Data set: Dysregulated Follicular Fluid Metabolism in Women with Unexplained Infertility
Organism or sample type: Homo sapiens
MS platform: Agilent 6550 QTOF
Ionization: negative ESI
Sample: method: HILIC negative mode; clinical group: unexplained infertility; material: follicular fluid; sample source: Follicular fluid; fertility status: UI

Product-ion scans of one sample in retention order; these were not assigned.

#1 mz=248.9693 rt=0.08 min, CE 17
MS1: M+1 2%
++++ (50-100%): 248.9701
+ (0-5%): 101.0213,220.0281,228.9754

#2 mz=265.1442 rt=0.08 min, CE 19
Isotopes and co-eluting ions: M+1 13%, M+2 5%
++++ (50-100%): 265.1446
++ (5-20%): 178.9900,202.0402
+ (0-5%): 107.0225,108.9870,121.0244,154.9924,179.9805,180.9765,200.9825,207.0149,207.0758,216.9865,224.0777,227.0097

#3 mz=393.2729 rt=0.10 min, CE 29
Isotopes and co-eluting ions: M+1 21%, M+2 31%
++++ (50-100%): 339.1973
+++ (20-50%): 123.9995,198.9936,209.9944,235.9900
++ (5-20%): 101.0304,101.0620,108.8798,110.8958,140.8850,176.0084,205.9895,214.0116,221.1506,230.9927,246.8819,250.9899,252.0041,254.9819,269.0309,288.9944,289.9838,301.0268,303.9942,307.0434,307.9779,356.9908,376.9941

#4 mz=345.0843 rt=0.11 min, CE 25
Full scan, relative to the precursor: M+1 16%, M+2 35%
++++ (50-100%): 119.0139,248.9676
+++ (20-50%): 168.9863,218.0914,245.0911,297.0108,327.0007
++ (5-20%): 101.0690,154.9924,159.0765,166.9941,176.0592,193.0169,206.0041,209.0197,216.0642,261.9899,265.1781,265.9712,266.9861,275.1244,284.0143,287.9984,290.9928,291.0898,293.0574,325.9344,327.2118

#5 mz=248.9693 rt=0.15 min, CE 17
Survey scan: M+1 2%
++++ (50-100%): 248.9691
+ (0-5%): 109.9988

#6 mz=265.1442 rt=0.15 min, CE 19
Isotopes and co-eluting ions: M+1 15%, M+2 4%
++++ (50-100%): 265.1442
++ (5-20%): 116.9943
+ (0-5%): 120.1109,132.9852,149.0444,160.0002,163.8985,197.9875,198.9833,206.9636,222.0559,226.0029,248.9731

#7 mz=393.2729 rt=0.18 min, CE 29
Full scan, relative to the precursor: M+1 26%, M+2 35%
++++ (50-100%): 339.1945
+++ (20-50%): 226.9831,238.9719,268.9850,281.1119,286.9736,313.9793,337.2035,352.0478
++ (5-20%): 132.9895,155.0314,159.0062,168.9844,183.0105,197.1017,227.1982,239.0096,246.1320,247.1647,266.9900,289.9836,310.0226,311.1633,316.0099,321.1501,335.9997,348.9641,375.0022

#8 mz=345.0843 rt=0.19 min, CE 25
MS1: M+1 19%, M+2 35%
++++ (50-100%): 119.0146,248.9685
+++ (20-50%): 165.0124,245.0923
++ (5-20%): 106.9718,108.9896,109.0235,130.9853,136.0048,147.0217,152.9789,182.9817,183.9963,198.0854,225.0355,225.9872,228.9912,235.1597,247.9907,259.0719,274.0800,274.8589,284.9763,291.0881,302.9812,306.9953,326.9810,327.9869

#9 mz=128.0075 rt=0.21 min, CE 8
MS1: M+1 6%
++++ (50-100%): 128.0085
+ (0-5%): 113.1099

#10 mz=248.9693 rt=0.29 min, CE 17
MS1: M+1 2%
++++ (50-100%): 248.9686
+ (0-5%): 132.0170,132.8372

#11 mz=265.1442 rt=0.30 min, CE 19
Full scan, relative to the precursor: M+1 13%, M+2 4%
++++ (50-100%): 265.1430
++ (5-20%): 101.0237,116.9827,196.0005,196.9773,218.0187,227.9973
+ (0-5%): 133.0370,136.9861,163.0446,178.9913,229.0482,232.0623,237.0315,247.9581

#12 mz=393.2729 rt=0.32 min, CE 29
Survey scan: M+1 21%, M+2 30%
++++ (50-100%): 339.1949
+++ (20-50%): 122.9735,145.0273,228.9913,267.0180
++ (5-20%): 108.9860,116.9942,137.0016,163.0032,181.0227,238.9773,249.1105,250.0034,265.1487,270.9932,278.9901,294.9978,302.9847,305.9827,306.9703,315.0696,315.9909,326.1747,328.9784,330.0079,335.9806,354.9673,368.9912

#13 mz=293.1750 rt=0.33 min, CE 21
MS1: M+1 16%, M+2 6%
++++ (50-100%): 293.1760
++ (5-20%): 111.0053,127.9819,139.0724,149.9957,164.0924,173.0781,177.0503,183.0078,197.0243,210.9965,220.1408,221.1509,222.0681,222.1557,228.9913,234.9733,236.1014,242.8416
+ (0-5%): 141.0913,169.0885,203.0114,206.9798,215.0784,232.8803,232.9760,237.0961,274.8415

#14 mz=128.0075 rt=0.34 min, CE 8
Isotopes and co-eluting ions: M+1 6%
++++ (50-100%): 128.0083
++ (5-20%): 100.9396

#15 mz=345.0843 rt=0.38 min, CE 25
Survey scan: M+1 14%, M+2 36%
++++ (50-100%): 119.0150,248.9695
+++ (20-50%): 118.9985,160.9891,195.0199,249.1108
++ (5-20%): 106.0256,113.0914,115.0445,129.0125,142.0926,143.0049,161.0898,198.0124,208.9934,215.9874,224.1015,238.9880,245.0930,255.9993,276.0323,276.0912,278.9762,279.0174,281.0116,292.0858,296.9627,326.9813

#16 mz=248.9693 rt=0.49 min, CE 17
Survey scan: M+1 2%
++++ (50-100%): 248.9688
+ (0-5%): 139.0615,140.9967,181.0187

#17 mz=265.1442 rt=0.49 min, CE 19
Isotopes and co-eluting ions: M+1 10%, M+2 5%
++++ (50-100%): 265.1448
+ (0-5%): 108.0437,112.9854,175.0476,178.9915,186.9797,197.0051,202.0057,203.0511,207.0850,208.9935,249.0281

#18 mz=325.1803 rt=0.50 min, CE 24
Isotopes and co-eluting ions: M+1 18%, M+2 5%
++++ (50-100%): 183.0101,325.1794
++ (5-20%): 184.0148,212.0411,238.0480
+ (0-5%): 115.0153,119.0480,130.9901,170.9923,184.9781,185.0040,197.0224,198.0317,198.9931,223.0030,225.0564,239.0541

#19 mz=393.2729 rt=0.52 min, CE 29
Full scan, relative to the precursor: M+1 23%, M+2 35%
++++ (50-100%): 339.1911
+++ (20-50%): 325.9722
++ (5-20%): 108.8514,123.0248,123.0899,198.0316,206.0041,214.9703,217.9890,222.9773,236.9791,242.9905,248.0104,256.9885,272.1867,279.9781,317.0195,328.0815,328.9777,337.2007,339.1180,339.2563,353.9776,354.9627,355.0008,355.9866,356.9711,374.9950

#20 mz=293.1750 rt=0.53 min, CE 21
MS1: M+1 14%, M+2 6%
++++ (50-100%): 293.1762
+++ (20-50%): 221.1526
++ (5-20%): 110.9833,116.9903,119.0146,122.0183,132.0105,139.0724,149.0081,156.9885,179.0462,181.0656,182.9813,183.0060,190.0534,198.9931,220.0963,220.1457,221.1273,233.0024,236.1022,237.1059,239.1605,254.9381,256.0107,268.0607,272.9916
+ (0-5%): 249.0167

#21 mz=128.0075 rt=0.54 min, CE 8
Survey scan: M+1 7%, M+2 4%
++++ (50-100%): 128.0066
++ (5-20%): 126.8970

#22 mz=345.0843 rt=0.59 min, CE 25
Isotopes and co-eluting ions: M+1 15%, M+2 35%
++++ (50-100%): 119.0136,245.0929,248.9679
+++ (20-50%): 116.0731,120.0190,151.0386,203.9900,213.1288,284.9892,290.9630,292.1028,305.9948,309.1458,329.0914
++ (5-20%): 118.9910,132.0316,137.0344,174.0385,211.0977,211.9840,235.0934,236.0152,247.0900,248.9511,249.9639,253.1440,266.9899,279.9849

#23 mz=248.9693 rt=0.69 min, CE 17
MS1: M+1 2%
++++ (50-100%): 248.9689
+ (0-5%): 107.9014,231.9992

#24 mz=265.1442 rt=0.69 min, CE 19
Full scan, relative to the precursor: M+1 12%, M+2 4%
++++ (50-100%): 265.1450
+ (0-5%): 108.9849,121.1076,130.9867,155.9780,163.0633,180.9859,187.0553,202.9864,207.0845,216.9880,222.0294,223.1642

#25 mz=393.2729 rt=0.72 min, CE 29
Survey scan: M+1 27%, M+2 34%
++++ (50-100%): 339.1938
++ (5-20%): 104.8884,114.0566,130.0980,131.9905,161.0166,169.0842,184.0152,193.0187,203.9601,210.0872,222.9977,230.0146,233.0876,248.0456,250.9941,269.0105,296.9387,314.0014,316.0941,331.2932,333.9860,334.9721,337.0051,337.2007,351.0356,356.9908,375.9994

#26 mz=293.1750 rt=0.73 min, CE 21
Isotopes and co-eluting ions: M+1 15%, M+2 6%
++++ (50-100%): 293.1764
++ (5-20%): 112.9841,113.0211,166.0130,183.0099,192.9974,221.1471
+ (0-5%): 119.0105,142.9882,155.9866,162.0414,165.0160,192.1084,195.0240,196.7996,205.1161,220.1428,222.1524,225.9872,229.9987,232.9866,239.0365,245.9966,254.9350,254.9755,256.9755,257.0090,274.8812

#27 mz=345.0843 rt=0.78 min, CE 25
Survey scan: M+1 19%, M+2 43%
++++ (50-100%): 248.9682
+++ (20-50%): 119.0163,130.9909,159.0503,245.0926,311.1273,317.0318
++ (5-20%): 119.0062,120.0159,121.0126,129.0536,152.8584,161.9926,202.1342,217.9827,220.0134,229.0017,246.0917,248.9450,264.9854,265.0477,272.9916,275.8757,288.1267,305.9759,309.0421,324.9922,326.9850

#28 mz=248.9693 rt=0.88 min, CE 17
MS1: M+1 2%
++++ (50-100%): 248.9690
+ (0-5%): 126.9362,218.1113,228.9227

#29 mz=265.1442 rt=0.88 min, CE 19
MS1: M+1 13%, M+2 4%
++++ (50-100%): 265.1447
++ (5-20%): 110.9907,216.9867,225.9872
+ (0-5%): 137.0589,154.9893,206.9895,221.1260,225.0597

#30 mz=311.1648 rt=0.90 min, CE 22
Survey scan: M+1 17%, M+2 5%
++++ (50-100%): 183.0087,311.1649
++ (5-20%): 184.0161,185.0036
+ (0-5%): 118.0213,119.0480,129.0674,135.0086,147.0007,159.0062,161.9926,170.0055,185.0187,197.0324,198.9983,203.9502,206.9848,214.0379,226.0605,239.0729,240.0819,248.0318,248.9680,258.0676,292.9988,295.9555

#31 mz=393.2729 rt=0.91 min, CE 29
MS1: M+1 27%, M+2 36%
++++ (50-100%): 267.0063,339.1947
+++ (20-50%): 109.9586,110.8953,127.0384,163.9886,183.0105,223.0134,265.1443,276.0093,311.1633,328.9777,338.1861,354.0364
++ (5-20%): 109.0477,129.9352,198.0365,202.9469,203.0115,227.9911,257.1462,277.0106,284.0201,335.0304,337.1883,348.9707,355.9952,376.9737

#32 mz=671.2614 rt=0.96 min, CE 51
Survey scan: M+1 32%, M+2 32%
++++ (50-100%): 101.0200,118.9192,121.0252,168.9844,192.9884,256.9813,260.1392,268.7795,297.1614,325.0047,327.9932,337.1522,359.0250,384.9998,424.9771,432.9938,439.9820,454.9885,455.0287,473.2801,475.1317,488.0983
+++ (20-50%): 130.9891,367.1608,396.0502,422.9988,442.9510,472.9168

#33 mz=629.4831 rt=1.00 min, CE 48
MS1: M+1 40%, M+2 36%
++++ (50-100%): 166.0474,174.9760,196.9942,220.1419,230.1451,259.9818,305.0218,308.9989,322.9876,342.9798,362.0108,444.9919,466.9903,485.1009
+++ (20-50%): 101.0019,122.9967,251.9654,280.9827,283.9920,313.1196,321.9799,350.9560,379.0109,383.9825,384.9724,404.0172,447.9962,465.9825

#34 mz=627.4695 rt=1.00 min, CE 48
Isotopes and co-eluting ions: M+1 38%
++++ (50-100%): 165.0873,204.9858,211.9846,212.9844,213.1872,226.9464,277.9836,364.9758,389.9872,402.9611
+++ (20-50%): 107.9523,149.0935,174.9982,178.9912,190.0771,228.8060,248.9677,300.0460,335.0048,357.9651,395.9671,399.9878,462.9679,467.9744,530.0876,541.9629,552.1075,567.9974

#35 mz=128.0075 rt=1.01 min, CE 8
++++ (50-100%): 103.0000,128.0092

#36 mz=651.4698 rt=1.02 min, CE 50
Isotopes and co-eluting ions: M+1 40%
++++ (50-100%): 137.0227,211.0577
+++ (20-50%): 108.9852,115.0735,138.0150,149.0044,163.0269,167.0715,178.0888,181.0095,235.0854,247.9878,265.9670,277.1740,313.1875,313.2124,314.9832,378.9757,381.9806,395.9936,405.0015,438.9443,446.0166,468.0111,490.9700,549.1761,573.9623,592.2365

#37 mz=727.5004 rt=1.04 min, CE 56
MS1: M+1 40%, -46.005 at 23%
++++ (50-100%): 108.9891,115.0723,171.9986,255.2258,323.9824,340.9712,536.9722,590.9760,637.5118
+++ (20-50%): 118.0280,153.0097,163.0050,186.9795,216.9814,274.1844,292.9263,298.9875,319.9897,338.9603,348.1192,353.2045,426.9823,428.9713,440.9769,444.9728,480.9908,584.4701,600.9406

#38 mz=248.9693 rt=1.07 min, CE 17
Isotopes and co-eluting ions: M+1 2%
++++ (50-100%): 248.9682
+ (0-5%): 113.0692,150.9917,176.0401,201.9858,235.2028

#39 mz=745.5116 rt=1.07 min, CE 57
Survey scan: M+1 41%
++++ (50-100%): 115.0741,222.1154,457.9767,593.4539
+++ (20-50%): 113.0238,130.9891,154.9882,192.9782,278.9808,279.1973,281.2454,313.2119,315.2056,316.0036,354.9936,415.0658,520.9972,577.9977,628.0063,661.4962,662.4173,662.5230
++ (5-20%): 281.2128,381.2729,412.9687,436.9774,563.4410,607.4621

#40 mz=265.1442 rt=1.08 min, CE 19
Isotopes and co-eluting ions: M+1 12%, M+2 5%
++++ (50-100%): 265.1436
++ (5-20%): 102.9977
+ (0-5%): 132.9852,137.0187,138.9414,171.1777,179.0331,180.9887,183.1395,194.0293,222.9874,240.0456,247.0594,248.0090,248.9747

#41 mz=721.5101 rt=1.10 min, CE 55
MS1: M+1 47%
++++ (50-100%): 112.8912,115.0733,116.9940,146.9879,154.9923,192.9877,225.0042,246.0089,266.9845,366.0276,387.3130,391.9931,412.9546,427.0028,469.0015,539.9824,547.3904,637.4655,637.5080,654.3670
+++ (20-50%): 167.0076,170.9868,204.9899,239.1474,277.1366,293.1546,328.9815,537.9490

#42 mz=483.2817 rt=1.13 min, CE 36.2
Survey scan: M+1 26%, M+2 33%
++++ (50-100%): 331.2240,332.2268,397.2715,399.2838
+++ (20-50%): 108.9932,112.8931,112.9767,134.9601,221.1517,301.2122,329.2062,330.2043,343.2253,398.2657,400.2913
++ (5-20%): 115.0737,138.0150,149.0552,254.9701,292.1878,301.1840,330.9828,341.2140,356.9698,399.2514,402.9984,418.2998,430.2844

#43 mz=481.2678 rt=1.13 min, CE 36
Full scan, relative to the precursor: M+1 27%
++++ (50-100%): 115.0743,329.2081,397.2714
+++ (20-50%): 398.2699,399.2831,400.2921
++ (5-20%): 110.0033,114.9952,116.0769,192.9587,200.0850,200.9502,257.0094,286.9879,290.9867,294.9919,299.1849,318.9763,330.2091,331.2207,332.2264,341.1895,396.2512,397.2499,400.3233,413.2610,449.3948,453.0921

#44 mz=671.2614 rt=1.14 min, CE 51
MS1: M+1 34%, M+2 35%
++++ (50-100%): 112.0020,144.0027,180.0038,185.0037,230.1051,278.9844,282.9883,283.9940,297.1480,298.9658,300.9603,312.9717,313.0052,316.9947,335.9850,340.0005,352.9762,355.0133,370.9804,398.0153,425.9832,428.9997,446.0125,510.9916,572.9199
+++ (20-50%): 163.0115,325.1868,355.0762

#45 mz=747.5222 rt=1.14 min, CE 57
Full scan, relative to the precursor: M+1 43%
++++ (50-100%): 250.9667,359.9773,452.9886,469.9853,485.9694,595.4694
+++ (20-50%): 146.9710,153.0134,156.1042,163.0135,176.9848,222.9981,261.2177,266.1489,290.9787,295.2193,325.1805,339.0576,366.3808,376.9800,438.0695,484.9864,489.9911,494.9747,495.9685,522.9802,562.0024,571.9940

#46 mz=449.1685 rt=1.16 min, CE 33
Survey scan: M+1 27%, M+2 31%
++++ (50-100%): 100.0398,100.0701,111.0788,115.0701,117.0887,119.0137,124.0682,131.0330,168.9886,176.9938,192.9885,202.9519,208.9632,214.9968,227.0047,262.9717,274.9858,275.9901,331.2040,337.2967,358.0153,364.9956,368.9890,391.9931,410.9689
+++ (20-50%): 118.0044,186.9934,214.9805

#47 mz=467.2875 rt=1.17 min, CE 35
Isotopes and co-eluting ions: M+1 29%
++++ (50-100%): 100.0393,108.9898,151.0385,159.0988,164.0148,187.9918,193.0499,202.9821,221.9807,223.0141,262.9717,266.9786,306.9753,311.0085,343.1798,344.9813,350.9965,358.9446,360.9821,361.9752,409.9846,426.9744,449.4093,452.1661
+++ (20-50%): 308.0143,309.2652,335.9807,338.9860

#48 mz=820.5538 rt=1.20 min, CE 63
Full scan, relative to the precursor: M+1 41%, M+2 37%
++++ (50-100%): 279.2297
+++ (20-50%): 283.2611
++ (5-20%): 168.0398,224.0661,255.2297,280.2341,281.2453,284.2624,305.2468
+ (0-5%): 256.2327,282.2460,306.2472

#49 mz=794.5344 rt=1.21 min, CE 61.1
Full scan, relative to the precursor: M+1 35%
++++ (50-100%): 255.2298,279.2299,281.2449
++ (5-20%): 168.0401,256.2314,280.2333,282.2492,283.2586
+ (0-5%): 224.0662,253.2162,305.2404

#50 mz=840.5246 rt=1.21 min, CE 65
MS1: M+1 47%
++++ (50-100%): 255.2295
+++ (20-50%): 168.0405,281.2442,283.2570,303.2286
++ (5-20%): 107.0835,109.8740,224.0651,256.2332,259.2408,279.2323,305.2442,329.2431,331.2615
+ (0-5%): 108.9846,149.1309,177.0876,178.1633,205.1914,231.2049,257.2268,269.2441,280.2315,303.1902,307.2623,327.2297,330.2455,509.9840

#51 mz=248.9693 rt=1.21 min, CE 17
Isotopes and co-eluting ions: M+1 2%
++++ (50-100%): 248.9683
+ (0-5%): 189.0191,223.0238,224.0025
